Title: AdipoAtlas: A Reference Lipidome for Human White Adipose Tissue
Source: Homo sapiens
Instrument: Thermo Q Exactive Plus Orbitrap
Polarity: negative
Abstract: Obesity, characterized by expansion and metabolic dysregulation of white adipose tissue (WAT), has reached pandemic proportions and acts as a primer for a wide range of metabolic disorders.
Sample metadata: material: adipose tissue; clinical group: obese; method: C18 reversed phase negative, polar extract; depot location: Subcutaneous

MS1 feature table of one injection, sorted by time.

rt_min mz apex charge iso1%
0.50 173.083 8.6e5 - -
0.50 187.099 6.6e5 - -
0.50 157.052 5.1e5 - -
0.50 223.798 2.5e5 - -
0.50 141.020 1.7e5 - -
0.50 203.937 1.4e5 - -
0.50 225.796 1.3e5 - -
0.51 100.953 1.1e6 - -
0.51 145.942 1.1e6 - -
0.51 118.041 9.7e5 - -
0.51 147.939 9.2e5 - -
0.51 189.931 8.9e5 1 15
0.51 306.868 8.7e5 - -
0.51 114.936 8.5e5 - -
0.51 231.931 6.7e5 - -
0.51 424.783 6.5e5 - -
0.51 171.068 6.1e5 - -
0.51 125.900 5.5e5 - -
0.51 143.939 5.4e5 - -
0.51 136.910 5.1e5 - -
0.51 185.083 4.8e5 - -
0.51 317.864 4.3e5 - -
0.51 103.949 4.2e5 - -
0.51 187.929 4.2e5 - -
0.51 125.899 4.0e5 - -
0.51 187.942 3.4e5 - -
0.51 264.874 3.4e5 - -
0.51 340.854 3.2e5 - -
0.51 101.952 3.0e5 - -
0.51 126.056 2.8e5 - -
0.51 117.020 2.8e5 - -
0.51 321.872 2.6e5 - -
0.51 143.071 2.6e5 - -
0.51 137.035 2.5e5 - -
0.51 178.874 2.5e5 - -
0.51 148.919 2.5e5 - -
0.51 169.052 2.2e5 - -
0.51 309.864 2.1e5 - -
0.51 307.867 2.1e5 - -
0.51 180.872 2.0e5 - -
